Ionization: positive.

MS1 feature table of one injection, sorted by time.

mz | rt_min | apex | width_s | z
643.805 | 4.09 | 1.2e4 | 2 | -
543.668 | 4.09 | 1.2e4 | 3 | 3
536.498 | 4.09 | 1.1e4 | 2 | -
644.004 | 4.09 | 8.2e3 | 2 | -
532.006 | 4.09 | 7.9e3 | 2 | -
536.330 | 4.09 | 7.5e3 | 2 | 3
644.593 | 4.09 | 7.3e3 | 2 | -
800.247 | 4.09 | 6.5e3 | 2 | -
806.979 | 4.09 | 6.2e3 | 2 | -
633.585 | 4.09 | 4.4e3 | 2 | -
624.580 | 4.09 | 4.3e3 | 2 | -
619.382 | 4.09 | 4.3e3 | 2 | -
810.597 | 4.09 | 4.1e3 | 7 | -
535.337 | 4.09 | 4.1e3 | 2 | -
651.394 | 4.09 | 3.8e3 | 2 | -
533.658 | 4.09 | 3.8e3 | 2 | -
798.470 | 4.09 | 2.9e3 | 2 | -
648.994 | 4.09 | 1.8e4 | 3 | -
656.415 | 4.09 | 1.5e4 | 2 | -
816.250 | 4.09 | 1.5e4 | 3 | 2
643.604 | 4.09 | 1.4e4 | 2 | -
648.796 | 4.09 | 1.3e4 | 3 | -
647.609 | 4.09 | 1.3e4 | 3 | -
543.834 | 4.09 | 1.2e4 | 3 | 3
805.991 | 4.09 | 1.1e4 | 3 | 2
543.342 | 4.09 | 1.0e4 | 3 | -
540.168 | 4.09 | 9.9e3 | 3 | -
657.406 | 4.09 | 9.8e3 | 2 | -
539.511 | 4.09 | 9.8e3 | 2 | -
643.401 | 4.09 | 8.9e3 | 2 | 1
539.344 | 4.09 | 8.6e3 | 2 | 3
653.401 | 4.09 | 7.7e3 | 1 | -
540.001 | 4.09 | 7.4e3 | 2 | 3
799.995 | 4.09 | 7.1e3 | 3 | -
653.599 | 4.09 | 7.1e3 | 2 | -
546.516 | 4.09 | 7.0e3 | 2 | 3
648.604 | 4.09 | 6.8e3 | 2 | -
817.489 | 4.09 | 5.9e3 | 1 | 2
644.794 | 4.09 | 5.7e3 | 1 | -
539.173 | 4.09 | 5.6e3 | 2 | 2
642.391 | 4.09 | 5.1e3 | 2 | -
633.385 | 4.09 | 4.2e3 | 1 | -
551.173 | 4.10 | 1.7e4 | 2 | -
652.406 | 4.10 | 1.7e4 | 3 | -
546.680 | 4.10 | 1.4e4 | 2 | 3
554.182 | 4.10 | 1.3e4 | 3 | -
549.349 | 4.10 | 1.3e4 | 3 | 2
652.610 | 4.10 | 1.3e4 | 2 | -
661.414 | 4.10 | 1.3e4 | 2 | -
817.000 | 4.10 | 1.1e4 | 2 | -
547.506 | 4.10 | 1.0e4 | 2 | -
666.210 | 4.10 | 1.0e4 | 2 | -
547.338 | 4.10 | 1.0e4 | 2 | 3
652.812 | 4.10 | 9.3e3 | 2 | -
652.205 | 4.10 | 8.9e3 | 2 | -
662.205 | 4.10 | 7.9e3 | 2 | -
551.508 | 4.10 | 7.6e3 | 2 | -
658.200 | 4.10 | 7.4e3 | 2 | -
817.739 | 4.10 | 7.1e3 | 2 | -
553.851 | 4.10 | 7.1e3 | 1 | 2
806.246 | 4.10 | 7.0e3 | 2 | -
658.583 | 4.10 | 6.9e3 | 2 | -
560.676 | 4.10 | 6.9e3 | 2 | -
544.661 | 4.10 | 6.4e3 | 2 | -
553.171 | 4.10 | 6.4e3 | 2 | -
552.166 | 4.10 | 5.5e3 | 2 | -
645.597 | 4.10 | 5.5e3 | 1 | -
660.200 | 4.10 | 4.9e3 | 2 | -
660.002 | 4.10 | 4.7e3 | 2 | -
547.163 | 4.10 | 4.0e3 | 2 | -
560.509 | 4.10 | 3.9e3 | 1 | -
558.015 | 4.10 | 1.7e4 | 2 | 3
827.258 | 4.10 | 1.6e4 | 2 | 2
661.215 | 4.10 | 1.6e4 | 2 | -
554.020 | 4.10 | 1.5e4 | 3 | 3
666.806 | 4.10 | 1.4e4 | 2 | -
554.843 | 4.10 | 1.2e4 | 3 | 3
561.187 | 4.10 | 1.1e4 | 2 | 3
554.675 | 4.10 | 1.0e4 | 2 | 3
667.006 | 4.10 | 8.3e3 | 1 | -
558.845 | 4.10 | 8.3e3 | 2 | 3
661.615 | 4.10 | 8.2e3 | 2 | -
661.008 | 4.10 | 7.9e3 | 2 | -
555.673 | 4.10 | 7.6e3 | 2 | -
828.745 | 4.10 | 7.6e3 | 2 | -
575.351 | 4.10 | 5.7e3 | 1 | 3
662.405 | 4.10 | 5.5e3 | 1 | -
651.199 | 4.10 | 4.6e3 | 2 | -
667.387 | 4.10 | 4.4e3 | 1 | -
838.264 | 4.11 | 1.6e4 | 2 | 2
675.213 | 4.11 | 1.5e4 | 2 | -
561.353 | 4.11 | 1.5e4 | 2 | 3
674.026 | 4.11 | 1.5e4 | 2 | -
562.179 | 4.11 | 1.4e4 | 2 | 2
670.222 | 4.11 | 1.4e4 | 2 | -
670.018 | 4.11 | 1.4e4 | 2 | -
566.673 | 4.11 | 1.0e4 | 2 | -
675.017 | 4.11 | 9.7e3 | 2 | -
670.418 | 4.11 | 9.0e3 | 2 | -
839.749 | 4.11 | 7.9e3 | 1 | -
671.009 | 4.11 | 7.8e3 | 1 | -
839.999 | 4.11 | 7.7e3 | 2 | -
568.178 | 4.11 | 7.2e3 | 2 | -
679.816 | 4.11 | 6.8e3 | 1 | -
554.523 | 4.11 | 6.7e3 | 2 | -
668.807 | 4.11 | 5.4e3 | 1 | -
667.588 | 4.11 | 5.2e3 | 1 | -
811.498 | 4.11 | 4.2e3 | 2 | -
849.272 | 4.12 | 1.6e4 | 3 | 2
682.832 | 4.12 | 1.5e4 | 2 | -
569.518 | 4.12 | 1.4e4 | 2 | 1
684.416 | 4.12 | 1.4e4 | 3 | -
678.822 | 4.12 | 1.4e4 | 2 | -
684.018 | 4.12 | 1.3e4 | 2 | -
573.520 | 4.12 | 1.2e4 | 2 | -
679.025 | 4.12 | 1.2e4 | 2 | -
562.013 | 4.12 | 1.1e4 | 2 | 3
683.821 | 4.12 | 1.1e4 | 2 | -
582.687 | 4.12 | 1.0e4 | 2 | -
568.532 | 4.12 | 1.0e4 | 2 | 3
850.753 | 4.12 | 8.8e3 | 2 | -
687.426 | 4.12 | 8.7e3 | 2 | -
679.224 | 4.12 | 7.8e3 | 1 | -
563.176 | 4.12 | 6.8e3 | 2 | -
679.420 | 4.12 | 6.5e3 | 3 | -
567.682 | 4.12 | 6.2e3 | 2 | -
678.621 | 4.12 | 5.7e3 | 1 | -
570.350 | 4.12 | 5.6e3 | 2 | 3
560.175 | 4.12 | 5.0e3 | 1 | -
576.034 | 4.12 | 1.8e4 | 2 | 3
860.279 | 4.12 | 1.7e4 | 2 | 2
691.638 | 4.12 | 1.5e4 | 2 | -
572.034 | 4.12 | 1.4e4 | 2 | -
576.687 | 4.12 | 1.4e4 | 2 | 3
576.856 | 4.12 | 1.3e4 | 2 | 3
687.628 | 4.12 | 1.2e4 | 3 | -
687.830 | 4.12 | 1.2e4 | 2 | -
692.627 | 4.12 | 1.0e4 | 2 | -
569.352 | 4.12 | 1.0e4 | 2 | 3
861.762 | 4.12 | 9.1e3 | 2 | -
575.862 | 4.12 | 7.8e3 | 2 | -
688.031 | 4.12 | 7.1e3 | 2 | -
861.513 | 4.12 | 6.8e3 | 2 | 2
582.522 | 4.12 | 6.3e3 | 2 | -
597.362 | 4.12 | 5.5e3 | 1 | -
696.232 | 4.12 | 5.2e3 | 2 | -
870.041 | 4.13 | 1.8e4 | 2 | 1
580.357 | 4.13 | 1.6e4 | 2 | 3
871.283 | 4.13 | 1.5e4 | 2 | 2
584.194 | 4.13 | 1.5e4 | 2 | -
696.431 | 4.13 | 1.3e4 | 2 | 1
700.443 | 4.13 | 1.3e4 | 2 | -
583.200 | 4.13 | 1.3e4 | 3 | 3
584.026 | 4.13 | 1.0e4 | 2 | 3
701.433 | 4.13 | 9.8e3 | 2 | -
696.636 | 4.13 | 9.0e3 | 3 | -
710.239 | 4.13 | 8.9e3 | 2 | -
702.229 | 4.13 | 8.5e3 | 2 | -
590.191 | 4.13 | 8.3e3 | 2 | -
589.692 | 4.13 | 7.6e3 | 1 | 3
696.836 | 4.13 | 7.5e3 | 1 | -
576.537 | 4.13 | 7.1e3 | 2 | -
884.022 | 4.13 | 6.3e3 | 2 | -
701.235 | 4.13 | 1.8e4 | 2 | -
881.047 | 4.13 | 1.6e4 | 2 | 1
583.369 | 4.13 | 1.5e4 | 2 | 3
709.248 | 4.13 | 1.3e4 | 2 | -
595.532 | 4.13 | 1.2e4 | 3 | 2
588.687 | 4.13 | 1.0e4 | 2 | -
705.441 | 4.13 | 9.9e3 | 2 | -
590.548 | 4.13 | 8.9e3 | 2 | -
585.189 | 4.13 | 8.5e3 | 1 | -
883.776 | 4.13 | 7.2e3 | 2 | -
705.643 | 4.13 | 6.9e3 | 2 | -
585.025 | 4.13 | 6.5e3 | 2 | -
588.521 | 4.13 | 5.6e3 | 1 | -
598.210 | 4.14 | 1.8e4 | 2 | -
718.844 | 4.14 | 1.7e4 | 2 | 1
892.051 | 4.14 | 1.6e4 | 2 | 1
882.290 | 4.14 | 1.4e4 | 2 | 2
718.052 | 4.14 | 1.4e4 | 2 | -
719.437 | 4.14 | 1.4e4 | 2 | -
591.531 | 4.14 | 1.4e4 | 2 | -
893.295 | 4.14 | 1.3e4 | 2 | 2
714.247 | 4.14 | 1.2e4 | 2 | -
598.698 | 4.14 | 1.2e4 | 2 | 3
714.046 | 4.14 | 1.2e4 | 2 | -
591.364 | 4.14 | 1.1e4 | 2 | 3
604.701 | 4.14 | 1.0e4 | 2 | -
596.193 | 4.14 | 8.6e3 | 2 | -
597.194 | 4.14 | 8.4e3 | 2 | 3
895.035 | 4.14 | 7.1e3 | 2 | -
597.695 | 4.14 | 6.8e3 | 2 | -
604.868 | 4.14 | 6.8e3 | 1 | -
714.444 | 4.14 | 6.5e3 | 2 | -
597.872 | 4.14 | 6.4e3 | 2 | -
598.551 | 4.14 | 6.4e3 | 1 | -
603.695 | 4.14 | 6.1e3 | 1 | 2
726.054 | 4.14 | 1.8e4 | 2 | -
727.049 | 4.14 | 1.7e4 | 2 | -
